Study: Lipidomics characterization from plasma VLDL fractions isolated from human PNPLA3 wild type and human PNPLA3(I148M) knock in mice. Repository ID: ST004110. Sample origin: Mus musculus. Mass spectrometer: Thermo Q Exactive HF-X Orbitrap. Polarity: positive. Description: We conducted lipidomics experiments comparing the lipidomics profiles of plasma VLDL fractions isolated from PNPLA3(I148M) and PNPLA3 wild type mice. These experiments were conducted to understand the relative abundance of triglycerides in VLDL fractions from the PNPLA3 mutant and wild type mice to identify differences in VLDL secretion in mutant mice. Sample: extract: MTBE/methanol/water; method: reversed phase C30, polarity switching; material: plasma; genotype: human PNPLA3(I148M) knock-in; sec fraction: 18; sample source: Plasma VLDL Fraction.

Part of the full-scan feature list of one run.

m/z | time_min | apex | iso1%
941.8298 | 21.26 | 2.3e6 | 77
218.9422 | 21.26 | 2.0e6 | -
930.8137 | 21.26 | 1.9e6 | 43
218.9490 | 21.26 | 1.9e6 | -
601.5183 | 21.26 | 1.8e6 | 50
895.7156 | 21.26 | 1.7e6 | 59
577.5179 | 21.26 | 1.6e6 | -
916.8354 | 21.26 | 1.4e6 | -
1031.8999 | 21.26 | 1.3e6 | 66
875.8700 | 21.26 | 1.0e6 | -
408.3684 | 21.26 | 6.2e5 | -
306.2718 | 21.26 | 5.0e5 | -
879.7415 | 21.28 | 1.4e7 | 67
575.5037 | 21.28 | 1.9e6 | 34
875.6895 | 21.28 | 1.2e6 | -
224.8935 | 21.28 | 7.4e5 | -
290.2687 | 21.28 | 7.3e5 | -
995.7958 | 21.28 | 5.0e5 | -
304.2492 | 21.29 | 6.5e5 | -
848.7709 | 21.31 | 6.8e7 | 59
926.8172 | 21.31 | 1.5e7 | 71
919.8068 | 21.31 | 4.8e6 | 60
997.8560 | 21.31 | 1.1e6 | 65
773.6886 | 21.31 | 9.2e5 | -
212.1879 | 21.31 | 6.4e5 | -
212.1942 | 21.31 | 5.6e5 | -
853.7261 | 21.32 | 5.0e6 | 66
245.1244 | 21.32 | 4.3e6 | -
931.7722 | 21.32 | 9.0e5 | -
785.6707 | 21.32 | 6.3e5 | -
257.1244 | 21.32 | 5.1e5 | -
912.8011 | 21.36 | 6.5e5 | 69
723.6601 | 21.38 | 2.4e6 | 55
976.8336 | 21.38 | 1.2e6 | 88
369.3514 | 21.39 | 8.1e5 | -
862.7867 | 21.42 | 5.3e6 | 62
327.2503 | 21.42 | 2.3e6 | -
867.7421 | 21.42 | 6.3e5 | 64
950.8179 | 21.44 | 5.0e6 | 67
955.7731 | 21.44 | 5.6e5 | 67
932.7765 | 21.44 | 4.9e5 | -
836.7709 | 21.45 | 2.5e6 | 61
271.1514 | 21.47 | 2.2e6 | -
914.8179 | 21.47 | 1.5e6 | 57
355.2816 | 21.47 | 8.1e5 | -
924.8021 | 21.48 | 3.9e6 | 61
888.8023 | 21.50 | 5.6e6 | 60
810.7552 | 21.50 | 1.2e6 | 61
893.7573 | 21.50 | 6.6e5 | 66
215.1254 | 21.51 | 8.3e5 | -
942.8481 | 21.56 | 6.7e5 | -
369.3515 | 21.58 | 1.2e6 | 38
931.7738 | 21.58 | 8.0e5 | 65
926.8178 | 21.60 | 1.3e7 | 63
907.7724 | 21.60 | 4.0e6 | 63
723.6605 | 21.60 | 2.6e6 | 62
997.8597 | 21.60 | 6.9e5 | 62
225.6992 | 21.60 | 5.8e5 | -
902.8177 | 21.61 | 6.2e7 | 65
973.8544 | 21.61 | 3.6e6 | 70
774.6921 | 21.61 | 5.3e5 | -
916.8277 | 21.61 | 5.2e5 | -
219.1954 | 21.63 | 1.9e6 | 19
943.8447 | 21.63 | 1.3e6 | 74
603.5349 | 21.63 | 1.1e6 | 60
219.4462 | 21.63 | 1.1e6 | -
897.7318 | 21.63 | 1.0e6 | 71
932.8278 | 21.63 | 9.2e5 | 64
997.8119 | 21.63 | 6.0e5 | 64
876.8022 | 21.64 | 2.0e8 | 62
947.8391 | 21.64 | 1.3e7 | 65
881.7569 | 21.64 | 1.1e7 | 63
900.8022 | 21.64 | 6.7e6 | 65
577.5187 | 21.64 | 2.6e6 | 34
219.2022 | 21.64 | 1.6e6 | 18
919.8451 | 21.64 | 1.1e6 | 48
219.4530 | 21.64 | 1.0e6 | -
1033.9126 | 21.64 | 7.7e5 | 81
790.6865 | 21.64 | 7.1e5 | -
918.8446 | 21.64 | 5.4e5 | -
999.8696 | 21.66 | 1.2e6 | 60
928.8328 | 21.67 | 1.7e7 | 74
921.8227 | 21.67 | 3.2e6 | 65
745.6559 | 21.67 | 6.5e5 | -
850.7865 | 21.69 | 5.3e7 | 62
855.7420 | 21.69 | 3.8e6 | 53
933.7881 | 21.69 | 1.0e6 | 63
212.6918 | 21.69 | 5.3e5 | -
551.5033 | 21.70 | 6.1e5 | 35
824.7708 | 21.73 | 1.4e7 | 53
829.7258 | 21.73 | 1.2e6 | 56
895.8089 | 21.73 | 9.4e5 | 54
714.6190 | 21.73 | 7.9e5 | 56
954.8482 | 21.74 | 1.4e6 | 80
890.8179 | 21.87 | 3.5e6 | 60
978.8492 | 21.87 | 6.9e5 | 69
864.8023 | 21.91 | 2.7e6 | 54
944.8647 | 21.91 | 9.6e5 | 72
343.1726 | 21.92 | 1.9e6 | -
916.8335 | 21.94 | 1.6e6 | 62
860.8072 | 21.95 | 9.3e5 | 58
952.8337 | 21.95 | 8.5e5 | 73
876.8019 | 21.97 | 3.2e6 | -
369.3515 | 21.97 | 3.1e6 | 27
410.3477 | 21.97 | 2.3e6 | -
438.3790 | 21.97 | 2.3e6 | 29
874.7860 | 21.97 | 2.0e6 | 45
482.4054 | 21.97 | 2.0e6 | -
829.7989 | 21.97 | 1.4e6 | -
838.7865 | 21.97 | 1.4e6 | 58
721.5858 | 21.97 | 1.1e6 | -
424.3632 | 21.97 | 1.0e6 | 26
371.2768 | 21.97 | 9.9e5 | -
690.6191 | 21.97 | 9.2e5 | 68
872.7705 | 21.97 | 8.5e5 | -
452.3947 | 21.97 | 7.6e5 | -
377.3260 | 21.97 | 6.7e5 | -
498.4003 | 21.97 | 5.8e5 | -
399.3083 | 21.97 | 5.5e5 | -
374.3028 | 21.97 | 5.5e5 | -
376.3185 | 21.97 | 5.3e5 | -
415.3033 | 21.97 | 5.1e5 | -
834.7918 | 22.00 | 1.4e6 | 57
954.8486 | 22.01 | 1.3e6 | 67
886.8231 | 22.05 | 5.0e5 | 55
904.8336 | 22.06 | 1.9e7 | 63
909.7889 | 22.06 | 1.6e6 | 61
956.8646 | 22.08 | 4.5e6 | 71
975.8707 | 22.08 | 1.3e6 | 65
928.8334 | 22.09 | 1.5e6 | 64
936.8431 | 22.09 | 5.6e5 | 74
949.8545 | 22.11 | 1.4e6 | 58
878.8179 | 22.12 | 2.1e7 | 62
883.7729 | 22.12 | 1.7e6 | 70
688.6397 | 22.12 | 5.1e5 | -
930.8489 | 22.14 | 6.8e6 | 68
704.6354 | 22.14 | 2.3e6 | -
355.2816 | 22.14 | 8.3e5 | -
935.8039 | 22.14 | 5.1e5 | 52
910.8271 | 22.15 | 1.2e6 | 64
852.8022 | 22.18 | 7.3e6 | 60
923.8405 | 22.18 | 5.0e5 | 62
857.7573 | 22.19 | 7.6e5 | 56
285.1307 | 22.22 | 8.7e5 | -
408.3085 | 22.27 | 1.3e6 | -
918.8492 | 22.28 | 8.8e5 | 68
892.8333 | 22.31 | 1.7e6 | 58
369.3515 | 22.33 | 2.9e6 | 31
666.6190 | 22.33 | 1.4e6 | 61
944.8642 | 22.33 | 7.1e5 | 63
836.8073 | 22.34 | 1.1e6 | 60
250.1777 | 22.34 | 9.6e5 | -
888.8386 | 22.37 | 1.5e6 | 68
958.8804 | 22.39 | 1.7e6 | 66
866.8177 | 22.40 | 1.2e6 | 50
810.7915 | 22.41 | 5.4e5 | 51
862.8232 | 22.43 | 2.3e6 | 67
932.8648 | 22.44 | 5.8e6 | 66
985.8865 | 22.44 | 9.8e5 | 45
253.0907 | 22.47 | 5.9e6 | -
964.8681 | 22.49 | 5.5e5 | 84
310.2351 | 22.50 | 6.6e5 | -
906.8492 | 22.52 | 4.6e6 | 69
725.6082 | 22.56 | 1.3e6 | -
679.5755 | 22.56 | 6.8e5 | -
707.6066 | 22.58 | 3.2e6 | 46
938.8553 | 22.58 | 1.0e6 | 69
880.8335 | 22.61 | 2.5e6 | 64
723.6017 | 22.62 | 9.9e6 | 51
705.6387 | 22.64 | 5.7e5 | -
255.1062 | 22.68 | 9.7e5 | -
890.8544 | 22.70 | 9.7e5 | 66
920.8641 | 22.70 | 6.3e5 | 62
474.3904 | 22.73 | 6.3e5 | 35
267.1063 | 22.74 | 5.7e6 | -
305.2685 | 22.74 | 2.6e6 | -
303.1799 | 22.74 | 1.0e6 | -
228.1959 | 22.75 | 3.2e6 | -
864.8386 | 22.75 | 2.3e6 | 67
746.7156 | 22.75 | 8.9e5 | 51
369.3515 | 22.77 | 1.9e8 | 29
675.6783 | 22.77 | 3.6e7 | 50
685.6247 | 22.77 | 8.1e6 | 49
422.3415 | 22.77 | 4.2e6 | 34
1026.9961 | 22.77 | 3.3e6 | 81
366.3214 | 22.77 | 2.9e6 | -
674.6720 | 22.77 | 2.6e6 | -
391.2839 | 22.77 | 1.9e6 | 27
665.6559 | 22.77 | 1.8e6 | -
243.2108 | 22.77 | 1.7e6 | 22
984.8784 | 22.77 | 1.5e6 | -
257.2264 | 22.77 | 1.3e6 | 19
436.3573 | 22.77 | 1.2e6 | -
699.6041 | 22.77 | 1.1e6 | 45
680.4805 | 22.77 | 1.1e6 | 54
287.2731 | 22.77 | 1.1e6 | -
259.2419 | 22.77 | 8.7e5 | -
215.1798 | 22.77 | 8.6e5 | -
219.2107 | 22.77 | 8.5e5 | -
203.1795 | 22.77 | 8.4e5 | -
386.3777 | 22.77 | 7.9e5 | 37
247.2418 | 22.77 | 7.9e5 | -
380.3371 | 22.77 | 7.8e5 | -
233.2264 | 22.77 | 7.8e5 | -
273.2575 | 22.77 | 6.9e5 | -
201.1639 | 22.77 | 6.5e5 | -
217.1951 | 22.77 | 6.1e5 | -
270.2427 | 22.77 | 5.3e5 | -
229.1943 | 22.77 | 5.2e5 | -
483.4087 | 22.77 | 5.2e5 | -
271.2266 | 22.77 | 5.1e5 | -
411.3512 | 22.77 | 5.0e5 | -
701.6196 | 22.78 | 1.4e7 | 48
338.3415 | 22.78 | 4.1e6 | 25
322.2950 | 22.78 | 3.7e6 | 20
394.3495 | 22.78 | 1.8e6 | 39
663.4540 | 22.78 | 1.7e6 | 56
916.8693 | 22.78 | 1.4e6 | 68
250.9878 | 22.78 | 1.2e6 | -
454.3740 | 22.78 | 1.1e6 | -
668.6369 | 22.78 | 1.1e6 | 59
702.6519 | 22.78 | 9.7e5 | -
680.6340 | 22.78 | 9.6e5 | -
683.6090 | 22.78 | 9.5e5 | 39
226.1802 | 22.78 | 8.1e5 | -
718.6468 | 22.78 | 7.2e5 | 55
282.2790 | 22.78 | 6.6e5 | -
333.2996 | 22.78 | 6.4e5 | -
437.3607 | 22.78 | 5.9e5 | -
213.1597 | 22.78 | 5.4e5 | -
331.1124 | 22.78 | 5.1e5 | -
682.6543 | 22.80 | 2.2e6 | 29
657.5933 | 22.80 | 1.4e6 | 43
350.3263 | 22.80 | 1.4e6 | -
311.0451 | 22.80 | 1.0e6 | -
236.1869 | 22.80 | 6.8e5 | -
352.3207 | 22.80 | 5.8e5 | 32
213.1961 | 22.81 | 5.3e5 | -
960.8960 | 22.83 | 1.2e6 | 70
244.1907 | 22.83 | 7.3e5 | -
268.0143 | 22.83 | 6.6e5 | -
838.8229 | 22.84 | 1.2e6 | 60
890.8546 | 22.86 | 2.2e6 | 57
934.8805 | 22.93 | 1.4e6 | 55
967.8820 | 23.05 | 5.2e5 | -
908.8644 | 23.09 | 7.6e5 | 71
918.8860 | 23.11 | 1.2e6 | 70
255.1062 | 23.19 | 1.1e6 | -
944.9014 | 23.21 | 5.0e5 | 81
892.8701 | 23.22 | 1.8e6 | 59
866.8541 | 23.34 | 9.1e5 | 74
918.8858 | 23.34 | 5.0e5 | 72
786.6846 | 23.38 | 5.9e5 | -
946.9170 | 23.58 | 5.8e5 | 65
920.9007 | 23.71 | 8.0e5 | 70
268.1097 | 23.97 | 6.3e5 | -
211.1329 | 24.01 | 6.7e5 | -
709.6136 | 24.01 | 5.8e5 | -
234.0972 | 24.16 | 7.7e5 | -
215.1254 | 24.26 | 8.0e5 | -
285.1308 | 24.28 | 9.7e5 | -
722.5894 | 24.28 | 5.8e5 | -
408.3085 | 24.36 | 1.4e6 | -
271.1515 | 24.57 | 2.5e6 | -
704.6356 | 24.58 | 2.6e6 | -
705.6389 | 24.68 | 6.5e5 | -
254.0941 | 24.68 | 6.0e5 | -
376.3186 | 24.68 | 5.4e5 | -
725.6084 | 24.82 | 1.5e6 | -
343.1726 | 24.83 | 2.1e6 | -
227.1138 | 24.83 | 7.4e5 | -
760.6662 | 24.98 | 6.0e5 | -
310.2351 | 25.00 | 6.5e5 | -
703.6314 | 25.02 | 6.1e6 | -
721.5859 | 25.02 | 1.1e6 | -
679.5755 | 25.02 | 8.1e5 | -
688.6399 | 25.02 | 5.3e5 | -
517.2565 | 25.02 | 5.1e5 | 43
723.6018 | 25.03 | 1.2e7 | 49
707.6067 | 25.03 | 3.9e6 | 50
1006.8611 | 25.11 | 1.2e6 | -
739.5726 | 25.12 | 5.1e5 | -
250.1777 | 25.14 | 1.0e6 | -
1005.8578 | 25.19 | 1.5e6 | -
355.2816 | 25.27 | 1.1e6 | 21
275.1233 | 25.27 | 6.4e5 | -
327.2504 | 25.30 | 3.3e6 | 18
303.1175 | 25.30 | 1.8e6 | -
205.1295 | 25.30 | 1.5e6 | -
202.1299 | 25.30 | 1.5e6 | -
225.0958 | 25.31 | 5.6e6 | 7
217.1047 | 25.31 | 2.3e6 | -
371.2768 | 25.31 | 1.7e6 | 22
208.1194 | 25.31 | 1.6e6 | -
206.1037 | 25.31 | 1.3e6 | -
253.1271 | 25.31 | 8.5e5 | -
213.0870 | 25.31 | 8.1e5 | -
399.3082 | 25.31 | 7.7e5 | -
226.1912 | 25.31 | 6.2e5 | -
214.1298 | 25.31 | 5.2e5 | -
443.3344 | 25.31 | 5.2e5 | -
239.1114 | 25.33 | 2.0e7 | 9
203.1139 | 25.33 | 6.3e6 | 8
201.1346 | 25.33 | 5.9e6 | 10
209.1018 | 25.33 | 5.0e6 | -
253.1658 | 25.33 | 4.0e6 | 12
213.1346 | 25.33 | 2.3e6 | -
273.1668 | 25.33 | 1.7e6 | -
215.1503 | 25.33 | 1.3e6 | -
281.1970 | 25.33 | 1.1e6 | -
267.1814 | 25.33 | 1.0e6 | -
279.2542 | 25.33 | 9.8e5 | -
251.1115 | 25.33 | 8.5e5 | -
277.1402 | 25.33 | 5.0e5 | -
217.1296 | 25.34 | 1.6e7 | 9
255.0853 | 25.34 | 1.3e6 | -
267.2178 | 25.34 | 1.1e6 | -
279.2178 | 25.34 | 9.3e5 | -
301.1616 | 25.34 | 8.4e5 | -
277.2386 | 25.34 | 6.3e5 | -
311.1439 | 25.34 | 6.2e5 | -
289.1614 | 25.34 | 5.9e5 | -
255.0749 | 25.34 | 5.3e5 | -
295.2491 | 25.34 | 5.2e5 | -
415.3032 | 25.34 | 5.1e5 | -
231.1451 | 25.34 | 5.1e5 | -
225.1347 | 25.36 | 9.1e6 | 11
239.1501 | 25.36 | 4.7e6 | 11
226.9514 | 25.36 | 2.9e6 | -
205.1449 | 25.36 | 2.8e6 | 11
315.1774 | 25.36 | 2.4e6 | 11
331.1723 | 25.36 | 2.0e6 | -
223.1186 | 25.36 | 1.8e6 | -
229.1295 | 25.36 | 1.6e6 | -
227.1502 | 25.36 | 1.5e6 | -
253.2022 | 25.36 | 1.3e6 | -
329.1930 | 25.36 | 1.0e6 | -
313.1979 | 25.36 | 8.6e5 | -
294.9387 | 25.36 | 7.9e5 | -
255.1815 | 25.36 | 7.1e5 | -
349.2343 | 25.36 | 6.4e5 | -
263.1866 | 25.36 | 5.7e5 | -
221.1010 | 25.36 | 5.2e5 | -
270.1559 | 25.36 | 5.2e5 | -
362.9261 | 25.36 | 5.0e5 | -
211.1192 | 25.37 | 7.4e6 | 9
237.1710 | 25.37 | 6.6e6 | 12
341.1931 | 25.37 | 4.1e6 | 13
339.1774 | 25.37 | 3.1e6 | 12
209.1398 | 25.37 | 3.0e6 | 12
325.1615 | 25.37 | 2.9e6 | 11
207.1605 | 25.37 | 2.8e6 | 13
251.1865 | 25.37 | 2.2e6 | 13
299.1824 | 25.37 | 2.0e6 | 11
327.1773 | 25.37 | 1.8e6 | -
345.1881 | 25.37 | 1.7e6 | -
353.1543 | 25.37 | 1.7e6 | -
323.1824 | 25.37 | 1.5e6 | -
337.1601 | 25.37 | 1.3e6 | -
241.1658 | 25.37 | 1.2e6 | -
285.1668 | 25.37 | 1.2e6 | -
367.1705 | 25.37 | 1.1e6 | -
323.1450 | 25.37 | 1.0e6 | -
365.2044 | 25.37 | 9.0e5 | -
367.2088 | 25.37 | 8.5e5 | -
265.2022 | 25.37 | 7.3e5 | -
335.2186 | 25.37 | 7.1e5 | -
265.1658 | 25.37 | 6.8e5 | -
282.1559 | 25.37 | 6.5e5 | -
249.1709 | 25.37 | 6.4e5 | -
288.9219 | 25.37 | 6.1e5 | -
252.1816 | 25.37 | 6.1e5 | -
293.2334 | 25.37 | 6.0e5 | -
313.1615 | 25.37 | 5.6e5 | -
226.1300 | 25.37 | 5.6e5 | -
429.2206 | 25.37 | 5.5e5 | -
279.1925 | 25.37 | 5.0e5 | -
356.2034 | 25.37 | 5.0e5 | -
211.1553 | 25.38 | 4.1e7 | 11
223.1917 | 25.38 | 5.0e6 | 12
223.1554 | 25.38 | 4.7e6 | 14
221.1397 | 25.38 | 3.1e6 | -
252.1442 | 25.38 | 3.1e6 | 9
251.1502 | 25.38 | 2.4e6 | 9
353.1930 | 25.38 | 2.4e6 | -
207.1242 | 25.38 | 2.2e6 | 13
235.1554 | 25.38 | 2.0e6 | -
311.1823 | 25.38 | 1.8e6 | -
281.1719 | 25.38 | 1.6e6 | -
325.1980 | 25.38 | 1.5e6 | -
339.2137 | 25.38 | 1.3e6 | -
337.2344 | 25.38 | 1.3e6 | -
237.1345 | 25.38 | 1.3e6 | -
254.1611 | 25.38 | 1.2e6 | -
215.1140 | 25.38 | 1.1e6 | -
309.2030 | 25.38 | 1.0e6 | -
345.2759 | 25.38 | 9.9e5 | -
321.2031 | 25.38 | 9.7e5 | -
268.1402 | 25.38 | 9.1e5 | -
353.2293 | 25.38 | 8.7e5 | -
